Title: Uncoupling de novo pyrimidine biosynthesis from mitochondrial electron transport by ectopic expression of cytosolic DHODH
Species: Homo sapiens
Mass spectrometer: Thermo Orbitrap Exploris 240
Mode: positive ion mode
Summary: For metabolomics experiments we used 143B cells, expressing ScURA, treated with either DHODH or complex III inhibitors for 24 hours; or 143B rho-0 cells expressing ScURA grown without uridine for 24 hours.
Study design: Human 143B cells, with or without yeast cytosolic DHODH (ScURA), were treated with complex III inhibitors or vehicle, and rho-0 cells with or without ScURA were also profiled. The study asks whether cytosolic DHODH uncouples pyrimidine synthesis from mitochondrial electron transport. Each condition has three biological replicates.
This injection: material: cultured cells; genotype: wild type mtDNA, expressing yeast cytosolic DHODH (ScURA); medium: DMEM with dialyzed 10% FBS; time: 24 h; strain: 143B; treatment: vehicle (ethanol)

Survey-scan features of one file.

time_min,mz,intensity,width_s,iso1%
8.42,204.080,7.6e4,6,-
8.42,747.553,7.1e4,9,-
8.44,284.053,4.3e5,12,-
8.44,777.033,2.4e5,7,-
8.44,572.068,2.2e5,11,-
8.44,834.294,1.4e5,8,-
8.44,653.147,1.2e5,21,-
8.44,870.609,1.1e5,12,-
8.44,834.370,9.4e4,7,-
8.44,175.096,9.3e4,379,-
8.44,608.038,6.8e4,7,-
8.45,96.044,1.4e5,12,-
8.45,809.012,1.4e5,12,-
8.45,388.254,8.7e4,22,-
8.45,837.725,7.3e4,7,-
8.45,256.166,6.7e4,14,-
8.47,69.457,1.9e5,12,-
8.47,315.059,1.6e5,10,-
8.47,152.023,1.2e5,7,-
8.47,870.324,1.2e5,21,-
8.49,144.066,7.3e5,10,8
8.49,407.166,5.9e5,10,20
8.49,841.701,4.8e5,10,-
8.49,67.677,3.2e5,11,-
8.49,842.119,2.6e5,21,-
8.49,187.071,1.7e5,9,-
8.49,870.181,1.6e5,18,-
8.49,870.466,1.5e5,6,-
8.49,220.133,1.3e5,364,-
8.49,260.053,1.3e5,10,-
8.49,98.060,1.3e5,15,-
8.49,400.244,1.1e5,38,-
8.49,811.169,7.2e4,12,-
8.50,608.056,3.0e5,12,-
8.50,126.055,2.4e5,11,-
8.50,212.089,1.7e5,12,-
8.50,815.786,1.2e5,7,-
8.50,747.721,1.0e5,7,-
8.50,869.752,9.3e4,16,-
8.50,97.028,6.7e4,17,-
8.50,316.285,6.2e4,19,-
8.52,841.785,4.9e5,22,-
8.52,324.059,2.9e5,10,-
8.52,841.534,1.9e5,15,-
8.52,213.095,1.7e5,22,-
8.52,204.093,1.2e5,10,-
8.52,272.258,1.2e5,159,-
8.52,897.064,9.7e4,13,-
8.53,615.155,4.7e5,11,27
8.53,841.618,3.2e5,14,157
8.53,777.187,2.6e5,11,-
8.53,306.181,1.9e5,37,-
8.53,292.103,8.6e4,7,-
8.53,127.039,7.9e4,12,-
8.53,896.862,7.8e4,7,-
8.53,306.264,6.3e4,366,-
8.55,841.869,5.2e5,24,-
8.55,415.175,2.6e5,14,21
8.55,274.092,1.3e5,8,-
8.55,215.094,9.3e4,29,-
8.55,178.123,8.9e4,50,-
8.56,842.035,3.7e5,5,-
8.56,646.036,9.6e4,18,-
8.56,228.196,8.9e4,334,-
8.58,262.103,2.6e5,17,-
8.58,225.196,1.2e5,34,-
8.58,774.844,8.4e4,8,-
8.58,747.553,7.5e4,19,-
8.58,241.216,7.1e4,181,-
8.58,896.962,6.7e4,8,-
8.59,652.053,8.4e5,7,-
8.59,277.139,2.6e5,10,-
8.59,674.035,1.8e5,5,-
8.59,226.180,1.6e5,42,-
8.59,97.991,1.4e5,15,-
8.59,70.008,1.2e5,21,-
8.59,815.603,1.1e5,15,-
8.59,815.512,9.7e4,13,-
8.59,714.560,6.2e4,12,-
8.61,777.264,1.8e5,17,-
8.61,100.039,1.5e5,367,-
8.61,426.992,1.1e5,22,-
8.61,784.053,7.5e4,21,-
8.61,158.165,6.2e4,14,-
8.63,235.092,2.3e5,10,-
8.63,519.179,1.0e5,8,-
8.63,815.330,7.5e4,8,-
8.63,257.153,6.6e4,29,-
8.64,284.197,3.8e5,24,-
8.64,365.106,3.4e5,7,13
8.64,105.074,1.5e5,38,-
8.64,653.057,1.3e5,8,-
8.64,472.001,1.1e5,7,-
8.64,190.993,1.1e5,5,-
8.64,146.165,1.0e5,6,-
8.64,123.040,9.4e4,15,-
8.64,139.018,8.9e4,15,-
8.64,747.470,7.4e4,8,-
8.64,217.082,6.7e4,7,-
8.64,730.238,6.2e4,6,-
8.66,450.019,4.3e5,10,12
8.66,234.077,3.7e5,9,-
8.66,263.124,2.4e5,8,-
8.66,330.073,2.0e5,8,-
8.66,156.077,1.3e5,7,-
8.66,220.935,6.4e4,9,-
8.67,339.264,1.7e5,15,23
8.67,815.421,7.9e4,26,-
8.67,834.216,7.4e4,14,-
8.67,232.140,7.0e4,8,-
8.69,142.948,2.5e5,7,-
8.69,262.907,1.9e5,5,-
8.69,279.159,8.0e4,366,-
8.70,358.876,2.5e5,5,-
8.70,706.066,2.4e5,7,30
8.70,240.925,1.8e5,5,-
8.70,253.008,1.2e5,6,-
8.70,452.844,8.3e4,5,-
8.72,460.825,2.9e5,6,-
8.72,338.902,8.5e4,4,-
8.72,714.894,6.7e4,11,-
8.73,221.077,2.6e5,7,-
8.73,514.838,1.5e5,23,-
8.73,218.943,9.6e4,8,-
8.73,248.088,8.5e4,10,-
8.73,654.771,7.9e4,7,-
8.73,349.055,7.8e4,9,-
8.73,454.817,7.6e4,24,-
8.73,531.864,7.0e4,26,-
8.73,461.918,6.9e4,5,-
8.75,138.055,3.3e5,10,-
8.75,168.066,2.7e5,9,-
8.75,658.742,1.5e5,16,-
8.75,103.087,1.5e5,6,-
8.75,578.776,9.4e4,10,-
8.77,336.894,8.4e5,23,-
8.77,573.820,1.3e5,16,-
8.77,476.827,1.0e5,13,-
8.78,146.980,7.6e5,21,5
8.78,433.887,6.7e5,21,-
8.78,617.698,4.4e5,37,-
8.78,653.787,1.5e5,15,-
8.78,556.794,1.5e5,17,-
8.78,766.469,1.4e5,9,-
8.78,145.986,8.7e4,18,-
8.78,636.760,8.6e4,14,-
8.80,618.199,1.0e6,38,-
8.80,136.062,3.6e5,11,-
8.80,711.865,1.5e5,13,-
8.80,492.008,1.5e5,8,-
8.80,605.896,8.5e4,14,-
8.80,712.509,6.4e4,7,-
8.80,815.695,6.3e4,14,-
8.81,712.008,2.5e5,14,-
8.81,392.915,2.5e5,13,-
8.81,507.919,1.6e5,13,-
8.81,311.965,1.5e5,12,-
8.81,490.892,1.4e5,13,-
8.81,409.942,1.4e5,13,-
8.81,338.077,8.9e4,10,-
8.81,213.988,8.5e4,14,-
8.81,719.078,8.1e4,6,-
8.81,720.366,7.4e4,14,-
8.81,149.931,6.2e4,12,-
8.83,196.961,6.8e5,13,-
8.83,335.074,6.6e5,10,12
8.83,116.011,3.5e5,13,-
8.83,294.938,2.1e5,14,-
8.83,830.341,2.0e5,17,122
8.83,712.294,1.5e5,17,-
8.83,188.958,1.5e5,14,-
8.83,190.957,1.3e5,14,-
8.83,332.885,1.1e5,27,-
8.83,373.912,9.8e4,26,-
8.83,275.935,9.2e4,13,-
8.83,630.321,8.6e4,8,-
8.83,664.541,8.0e4,16,-
8.83,68.661,6.8e4,37,-
8.84,98.984,1.0e6,11,-
8.84,414.884,3.7e5,25,13
8.84,712.223,2.6e5,18,-
8.84,766.546,2.1e5,8,-
8.84,618.575,1.8e5,33,-
8.84,357.934,1.3e5,21,-
8.84,720.080,1.2e5,16,-
8.84,830.926,1.1e5,14,-
8.84,712.366,1.0e5,18,-
8.84,203.007,9.8e4,17,-
8.84,400.901,9.4e4,15,-
8.84,664.608,9.3e4,9,-
8.84,719.937,9.3e4,15,-
8.84,838.756,7.9e4,8,-
8.84,97.029,6.6e4,14,-
8.86,618.325,6.5e5,35,-
8.86,766.777,3.1e5,16,-
8.86,766.623,2.9e5,10,-
8.86,830.425,2.8e5,10,-
8.86,767.009,2.1e5,10,-
8.86,353.921,1.2e5,25,-
8.86,774.314,1.0e5,14,-
8.86,549.622,8.8e4,8,-
8.86,588.869,8.5e4,15,-
8.86,774.160,7.9e4,8,-
8.86,391.884,7.2e4,23,-
8.88,830.508,2.7e5,14,-
8.88,712.151,2.6e5,19,-
8.88,830.592,2.3e5,15,-
8.88,720.223,1.4e5,8,-
8.88,711.794,1.3e5,8,-
8.88,774.082,6.7e4,7,-
8.89,766.855,3.8e5,15,-
8.89,712.080,3.0e5,9,-
8.89,766.932,2.3e5,17,-
8.89,664.675,1.1e5,9,-
8.89,838.673,8.1e4,12,-
8.91,205.082,4.1e5,11,-
8.91,766.700,2.6e5,18,-
8.91,830.759,2.3e5,12,-
8.91,139.988,1.8e5,12,-
8.91,767.086,1.7e5,8,-
8.91,830.842,1.6e5,13,-
8.91,293.907,1.2e5,14,-
8.91,630.195,9.1e4,6,-
8.91,549.288,6.8e4,17,-
8.91,720.510,6.8e4,10,-
8.91,141.983,6.3e4,12,-
8.92,90.091,3.4e5,25,-
8.92,711.936,2.0e5,15,51
8.92,638.928,8.1e4,10,-
8.92,413.897,7.5e4,24,-
8.92,774.468,6.5e4,8,-
8.94,193.998,1.7e5,25,-
8.94,316.904,1.5e5,25,-
8.94,160.043,1.3e5,15,-
8.94,240.144,8.2e4,4,-
8.94,448.835,7.0e4,26,-
8.94,664.741,6.6e4,9,-
8.95,474.948,9.1e5,13,8
8.95,109.028,4.0e5,9,-
8.95,694.848,1.3e5,13,-
8.95,276.155,1.2e5,9,-
8.95,282.987,7.1e4,10,-
8.95,838.924,7.0e4,9,79
8.97,278.994,1.0e6,13,7
8.97,320.021,3.1e5,12,-
8.97,322.017,1.4e5,12,-
8.97,207.005,1.4e5,9,-
8.97,767.241,8.4e4,20,-
8.97,380.964,7.9e4,14,-
8.97,382.959,7.2e4,12,-
8.97,696.843,6.4e4,10,-
8.97,482.997,6.3e4,10,-
8.99,400.949,1.1e5,12,-
8.99,767.163,9.0e4,17,-
8.99,209.059,8.4e4,16,-
8.99,454.959,8.0e4,12,-
8.99,447.068,6.6e4,7,-
8.99,394.895,6.4e4,24,-
9.00,245.057,1.7e5,12,-
9.00,500.023,1.1e5,9,-
9.00,120.966,9.2e4,16,-
9.02,398.953,2.4e5,11,-
9.02,414.897,9.1e4,13,-
9.03,191.066,9.8e5,10,6
9.03,198.953,4.1e5,16,-
9.03,430.862,3.3e5,28,-
9.03,528.839,1.2e5,26,-
9.03,496.930,1.0e5,10,-
9.03,436.866,8.3e4,15,-
9.05,213.048,1.5e5,8,-
9.05,522.203,6.2e4,13,-
9.06,142.948,2.6e5,13,-
9.06,427.095,2.1e5,13,-
9.06,338.886,9.3e4,20,-
9.06,330.073,7.8e4,12,-
9.06,502.919,6.6e4,10,-
9.08,705.940,6.3e5,40,-
9.08,358.876,1.9e5,14,-
9.08,258.663,1.8e5,16,28
9.08,225.016,1.5e5,11,-
9.08,220.935,8.4e4,12,-
9.10,243.027,1.1e6,9,6
9.10,283.019,8.5e5,12,8
9.10,261.037,6.1e5,8,7
9.10,219.005,2.6e5,8,-
9.10,240.925,1.8e5,12,-
9.10,237.016,1.6e5,8,-
9.10,306.095,1.5e5,11,-
9.10,262.907,1.3e5,12,-
9.10,338.902,9.0e4,12,-
9.10,402.978,8.5e4,9,-
9.10,278.064,7.1e4,16,-
9.10,480.936,6.9e4,14,-
9.10,365.106,6.6e4,17,-
9.10,436.879,6.5e4,14,-
9.11,313.030,2.4e5,8,-
9.11,273.037,2.4e5,11,-
9.13,823.930,1.6e5,34,-
9.14,706.083,8.4e5,40,-
9.14,618.450,3.5e5,37,-
9.14,611.027,1.3e5,7,-
9.16,589.045,6.6e5,7,16
9.16,212.099,3.0e5,5,-
9.16,665.040,2.6e5,7,22
9.16,706.656,2.4e5,36,-
9.16,830.257,1.2e5,8,-
9.16,426.992,1.0e5,10,-
9.16,437.134,7.3e4,8,-
9.16,687.022,7.0e4,6,-
9.17,422.036,8.5e5,12,12
9.17,567.063,2.1e5,9,-
9.17,250.038,1.3e5,14,-
9.17,64.899,1.1e5,9,-
9.17,502.987,1.0e5,9,-
9.17,664.608,9.6e4,9,-
9.19,706.370,7.1e5,36,-
9.19,258.110,2.5e5,4,-
9.19,207.998,2.3e5,11,-
9.19,68.675,7.4e4,35,-
9.19,97.028,7.0e4,13,-
9.20,605.980,3.0e5,13,-
9.20,212.088,1.5e5,9,-
9.20,706.799,1.4e5,12,-
9.20,752.072,1.1e5,7,-
9.20,618.701,8.1e4,37,-
9.20,212.085,7.0e4,9,-
9.20,629.947,6.7e4,15,-
9.22,725.926,3.5e5,15,-
9.22,291.130,3.2e5,10,-
9.22,683.967,2.2e5,15,-
9.22,823.429,1.9e5,16,-
9.22,196.080,1.2e5,23,-
9.22,291.253,1.0e5,380,-
9.22,105.074,1.0e5,91,-
9.22,714.995,8.0e4,8,-
9.22,313.176,7.8e4,126,-
9.22,298.059,6.8e4,8,-
9.24,706.226,8.7e5,39,-
9.24,131.118,7.6e5,13,7
9.24,693.012,4.8e5,7,13
9.24,706.513,4.4e5,40,-
9.24,621.695,3.4e5,5,-
9.24,88.039,1.8e5,10,-
9.24,348.070,1.7e5,11,-
9.24,714.393,1.6e5,6,-
9.24,225.196,1.0e5,178,-
9.24,507.971,7.3e4,12,-
9.25,831.009,1.6e5,6,-
9.25,621.820,1.5e5,27,-
9.27,136.062,6.4e5,14,-
9.27,705.797,3.4e5,9,-
9.27,823.596,2.5e5,29,59
9.27,841.952,2.4e5,25,-
9.27,586.977,2.4e5,9,-
9.27,828.758,2.1e5,13,-
9.27,525.030,1.6e5,10,-
9.27,841.534,1.3e5,13,-
9.27,580.950,1.0e5,14,49
9.27,127.001,9.5e4,11,-
9.27,767.162,7.9e4,6,-
9.27,605.948,6.5e4,9,-
9.28,709.792,9.7e5,29,11
9.28,710.222,9.7e5,26,-
9.28,570.999,9.5e5,10,27
9.28,621.319,6.2e5,29,-
9.28,627.949,5.3e5,12,23
9.28,563.923,2.0e5,13,-
9.28,546.999,1.6e5,10,-
9.28,114.091,1.5e5,27,-
9.28,139.018,1.4e5,19,-
9.28,306.181,1.4e5,114,-
9.28,741.904,1.3e5,14,-
9.28,545.949,1.2e5,11,-
9.28,199.180,1.2e5,241,-
9.28,567.970,9.6e4,14,-
9.28,681.356,8.8e4,14,-
9.28,212.104,7.8e4,6,-
9.30,710.365,6.4e5,23,-
9.30,621.444,6.0e5,32,-
9.30,828.090,5.0e5,29,54
9.30,709.649,4.6e5,24,-
9.30,621.194,4.5e5,26,-
9.30,97.991,2.4e5,18,-
9.30,212.090,2.4e5,10,-
9.30,195.088,2.2e5,21,-
9.30,247.094,2.0e5,13,-
9.30,212.102,2.0e5,15,-
9.30,823.763,1.8e5,31,82
9.30,643.927,1.5e5,13,-
9.30,314.269,6.5e4,28,-
9.30,78.898,6.5e4,24,-
9.30,106.086,6.3e4,371,-
9.31,827.923,4.3e5,27,107
9.31,484.277,3.0e5,10,25
9.31,551.967,1.6e5,12,-
9.31,564.920,1.5e5,12,59
9.31,553.061,1.3e5,15,-
9.31,205.155,1.2e5,10,-
9.31,726.929,8.7e4,15,-
9.31,794.413,7.1e4,13,-
